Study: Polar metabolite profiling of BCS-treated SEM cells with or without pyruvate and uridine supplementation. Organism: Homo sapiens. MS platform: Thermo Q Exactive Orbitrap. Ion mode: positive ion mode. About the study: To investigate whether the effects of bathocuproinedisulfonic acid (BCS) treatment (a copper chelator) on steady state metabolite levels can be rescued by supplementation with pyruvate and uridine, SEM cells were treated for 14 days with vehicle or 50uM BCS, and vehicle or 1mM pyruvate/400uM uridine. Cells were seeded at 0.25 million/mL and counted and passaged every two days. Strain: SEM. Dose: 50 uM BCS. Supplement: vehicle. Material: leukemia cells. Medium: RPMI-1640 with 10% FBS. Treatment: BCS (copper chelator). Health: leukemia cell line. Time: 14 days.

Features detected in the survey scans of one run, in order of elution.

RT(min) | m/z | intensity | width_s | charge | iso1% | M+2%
5.25 | 90.218 | 4.3e4 | 56 | - | - | -
5.27 | 413.958 | 1.9e5 | 51 | - | - | -
5.27 | 414.233 | 1.5e5 | 26 | - | - | -
5.27 | 762.586 | 4.8e4 | 15 | - | - | -
5.27 | 93.070 | 4.1e4 | 22 | - | - | -
5.27 | 232.081 | 4.1e4 | 41 | - | - | -
5.30 | 413.925 | 6.9e4 | 22 | - | - | -
5.30 | 320.998 | 5.6e4 | 26 | - | - | -
5.30 | 150.063 | 5.0e4 | 23 | - | - | -
5.30 | 280.161 | 4.7e4 | 45 | - | - | -
5.30 | 363.169 | 4.7e4 | 41 | - | - | -
5.32 | 126.055 | 4.8e4 | 10 | - | - | -
5.32 | 395.967 | 4.4e4 | 12 | - | - | -
5.37 | 89.996 | 4.3e5 | 60 | - | - | -
5.37 | 417.995 | 2.6e5 | 32 | - | - | -
5.37 | 123.080 | 1.4e5 | 15 | - | - | -
5.37 | 279.092 | 5.0e4 | 35 | - | - | -
5.39 | 459.973 | 5.8e4 | 64 | - | - | -
5.39 | 193.158 | 5.4e4 | 25 | - | - | -
5.39 | 338.017 | 5.2e4 | 50 | - | - | -
5.42 | 210.123 | 5.4e4 | 10 | - | - | -
5.42 | 211.096 | 4.5e4 | 22 | - | - | -
5.42 | 84.044 | 4.2e4 | 19 | - | - | -
5.44 | 173.091 | 2.7e5 | 16 | - | - | -
5.44 | 414.065 | 7.9e4 | 12 | - | - | -
5.44 | 203.102 | 5.6e4 | 19 | - | - | -
5.44 | 610.977 | 5.3e4 | 23 | - | - | -
5.47 | 103.500 | 2.0e5 | 16 | - | - | -
5.47 | 413.942 | 9.6e4 | 20 | - | - | -
5.47 | 406.013 | 6.1e4 | 66 | - | - | -
5.47 | 283.174 | 4.4e4 | 19 | - | - | -
5.49 | 144.101 | 1.2e5 | 18 | - | - | -
5.49 | 356.278 | 4.3e4 | 6 | - | - | -
5.51 | 396.977 | 2.9e5 | 42 | - | - | -
5.51 | 414.232 | 2.1e5 | 16 | - | - | -
5.51 | 413.786 | 1.9e5 | 29 | - | - | -
5.51 | 116.143 | 4.2e4 | 32 | - | - | -
5.51 | 354.012 | 4.2e4 | 31 | - | - | -
5.51 | 758.211 | 4.0e4 | 10 | - | - | -
5.54 | 413.773 | 1.6e5 | 20 | - | - | -
5.54 | 304.247 | 5.3e4 | 78 | - | - | -
5.56 | 89.995 | 1.6e5 | 67 | - | - | -
5.56 | 392.982 | 5.9e4 | 47 | - | - | -
5.59 | 365.991 | 1.9e5 | 72 | - | - | -
5.59 | 380.962 | 1.7e5 | 37 | - | - | -
5.59 | 442.035 | 8.3e4 | 51 | - | - | -
5.59 | 380.982 | 6.0e4 | 89 | - | - | -
5.59 | 90.218 | 4.6e4 | 37 | - | - | -
5.61 | 413.780 | 2.4e5 | 12 | - | - | -
5.61 | 414.977 | 1.8e5 | 40 | - | - | -
5.61 | 90.108 | 1.4e5 | 29 | - | - | -
5.61 | 315.121 | 1.0e5 | 15 | - | - | -
5.61 | 332.146 | 8.4e4 | 43 | - | - | -
5.61 | 398.008 | 4.7e4 | 22 | - | - | -
5.61 | 362.971 | 4.6e4 | 12 | - | - | -
5.64 | 350.984 | 1.3e5 | 34 | - | - | -
5.64 | 128.045 | 9.8e4 | 18 | - | - | -
5.64 | 182.190 | 7.7e4 | 46 | - | - | -
5.64 | 103.750 | 5.0e4 | 44 | - | - | -
5.64 | 428.019 | 4.7e4 | 12 | - | - | -
5.66 | 279.092 | 4.9e4 | 9 | - | - | -
5.66 | 108.044 | 4.1e4 | 23 | - | - | -
5.69 | 132.096 | 1.0e5 | 12 | - | - | -
5.69 | 124.039 | 9.2e4 | 144 | - | - | -
5.71 | 398.974 | 1.7e5 | 10 | - | - | -
5.71 | 198.087 | 1.6e5 | 18 | - | - | -
5.71 | 217.117 | 1.1e5 | 50 | - | - | -
5.71 | 192.086 | 1.0e5 | 43 | - | - | -
5.71 | 511.137 | 9.3e4 | 6 | - | - | -
5.71 | 91.054 | 6.2e4 | 70 | - | - | -
5.71 | 215.138 | 4.9e4 | 7 | - | - | -
5.73 | 309.125 | 4.2e5 | 7 | 1 | 20 | -
5.73 | 535.089 | 3.4e5 | 13 | 1 | 18 | -
5.73 | 146.980 | 2.6e5 | 91 | - | - | -
5.73 | 141.065 | 2.5e5 | 10 | - | - | -
5.73 | 403.003 | 2.4e5 | 9 | - | - | -
5.73 | 394.014 | 2.3e5 | 10 | - | - | -
5.73 | 382.999 | 1.9e5 | 60 | - | - | -
5.73 | 160.042 | 1.7e5 | 7 | - | - | -
5.73 | 184.006 | 1.4e5 | 85 | - | - | -
5.73 | 345.085 | 1.2e5 | 9 | - | - | -
5.73 | 454.052 | 1.2e5 | 6 | - | - | -
5.73 | 171.076 | 1.1e5 | 7 | - | - | -
5.73 | 216.097 | 8.2e4 | 13 | - | - | -
5.73 | 581.007 | 7.4e4 | 47 | - | - | -
5.73 | 122.006 | 5.5e4 | 21 | - | - | -
5.73 | 199.107 | 4.7e4 | 16 | - | - | -
5.76 | 431.091 | 3.1e5 | 12 | - | - | -
5.76 | 153.042 | 2.3e5 | 63 | - | - | -
5.76 | 672.825 | 2.0e5 | 7 | - | - | -
5.76 | 438.058 | 1.6e5 | 12 | - | - | -
5.76 | 745.866 | 1.4e5 | 9 | - | - | -
5.76 | 188.091 | 1.3e5 | 9 | - | - | -
5.76 | 366.984 | 1.2e5 | 25 | - | - | -
5.76 | 346.977 | 1.2e5 | 12 | - | - | -
5.76 | 173.128 | 1.1e5 | 13 | - | - | -
5.76 | 353.004 | 8.7e4 | 59 | - | - | -
5.76 | 697.013 | 8.7e4 | 15 | - | - | -
5.76 | 569.170 | 8.4e4 | 31 | - | - | -
5.76 | 140.016 | 8.1e4 | 21 | - | - | -
